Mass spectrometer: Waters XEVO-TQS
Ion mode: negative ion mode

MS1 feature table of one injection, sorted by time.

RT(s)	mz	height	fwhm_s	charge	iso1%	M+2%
55	305.500	1.4e7	21	-	-	-
55	207.680	1.3e7	47	-	-	-
55	292.697	1.3e7	24	-	-	-
55	208.064	1.3e7	42	-	-	-
55	206.271	1.3e7	37	-	-	-
55	207.552	1.3e7	42	-	-	-
55	314.270	1.2e7	37	-	-	-
55	292.377	1.2e7	21	-	-	-
55	303.195	1.2e7	29	-	-	-
55	295.065	1.2e7	21	-	-	-
55	301.467	1.2e7	40	-	-	-
55	315.039	1.2e7	24	-	-	-
55	301.595	1.2e7	26	-	-	-
55	301.915	1.2e7	26	-	-	-
55	305.564	1.2e7	29	-	-	-
55	403.636	1.1e7	16	-	-	-
55	301.979	1.1e7	24	-	-	-
55	305.692	1.1e7	29	-	-	-
55	316.703	1.1e7	13	-	-	-
55	305.436	1.1e7	26	-	-	-
55	305.884	1.1e7	32	-	-	-
55	314.142	1.1e7	32	-	-	-
55	316.511	1.1e7	21	-	-	-
55	204.287	1.1e7	29	-	-	-
55	305.820	1.1e7	26	-	-	-
55	296.474	1.1e7	18	-	-	-
55	305.308	1.1e7	26	-	-	-
55	314.078	1.1e7	24	-	-	-
55	403.572	1.1e7	16	-	-	-
55	305.628	1.1e7	26	-	-	-
55	313.054	1.1e7	37	-	-	-
55	301.275	1.1e7	29	-	-	-
55	304.092	1.1e7	18	-	-	-
55	403.764	1.0e7	18	-	-	-
55	401.267	1.0e7	13	-	-	-
55	403.508	1.0e7	11	-	-	-
55	301.403	1.0e7	37	-	-	-
55	401.331	1.0e7	16	-	-	-
55	207.424	9.9e6	42	-	-	-
55	295.129	9.9e6	26	-	-	-
55	310.365	9.8e6	29	-	-	-
55	310.429	9.8e6	32	-	-	-
55	303.131	9.4e6	26	-	-	-
55	403.252	9.4e6	18	-	-	-
55	316.639	9.0e6	24	-	-	-
55	403.316	8.9e6	18	-	-	-
55	316.447	8.9e6	26	-	-	-
55	296.410	8.9e6	24	-	-	-
55	401.395	8.9e6	16	-	-	-
55	401.715	8.9e6	16	-	-	-
55	401.587	8.6e6	21	-	-	-
55	310.301	8.6e6	34	-	-	-
55	401.523	8.1e6	24	-	-	-
55	294.169	8.1e6	21	-	-	-
55	296.282	8.0e6	24	-	-	-
55	403.700	7.9e6	16	-	-	-
55	312.030	7.8e6	55	-	-	-
55	316.383	7.6e6	24	-	-	-
55	403.124	7.5e6	18	-	-	-
55	305.180	7.5e6	47	-	-	-
55	316.575	7.5e6	18	-	-	-
55	150.957	7.2e6	82	-	-	-
55	204.799	7.1e6	24	-	-	-
55	405.428	7.1e6	21	-	-	-
55	316.319	7.0e6	32	-	-	-
55	206.335	7.0e6	42	-	-	-
55	292.184	7.0e6	16	-	-	-
55	296.218	7.0e6	11	-	-	-
55	401.139	6.9e6	16	-	-	-
55	316.959	6.8e6	18	-	-	-
55	306.076	6.7e6	18	-	-	-
55	255.694	6.7e6	55	-	-	-
55	150.893	6.6e6	74	-	-	-
55	283.990	6.0e6	79	-	-	-
55	282.582	6.0e6	63	-	-	-
55	315.103	6.0e6	24	-	-	-
55	405.236	5.9e6	16	-	-	-
55	310.109	5.9e6	29	-	-	-
55	203.198	5.8e6	74	-	-	-
55	256.206	5.8e6	61	-	-	-
55	403.828	5.6e6	18	-	-	-
55	316.191	5.5e6	29	-	-	-
55	61.707	5.0e6	53	-	-	-
55	403.956	4.9e6	13	-	-	-
55	392.689	4.8e6	13	-	-	-
55	405.300	4.8e6	16	-	-	-
55	316.127	4.7e6	11	-	-	-
55	392.369	4.4e6	18	-	-	-
58	216.386	1.4e7	84	-	-	-
58	292.953	1.3e7	34	-	-	-
58	301.787	1.3e7	26	-	-	-
58	305.756	1.3e7	26	-	-	-
58	301.531	1.2e7	24	-	-	-
58	312.094	1.1e7	40	-	-	-
58	305.948	1.0e7	26	-	-	-
58	310.237	1.0e7	26	-	-	-
58	316.767	1.0e7	21	-	-	-
58	401.459	1.0e7	16	-	-	-
58	306.012	9.8e6	32	-	-	-
58	403.380	9.6e6	16	-	-	-
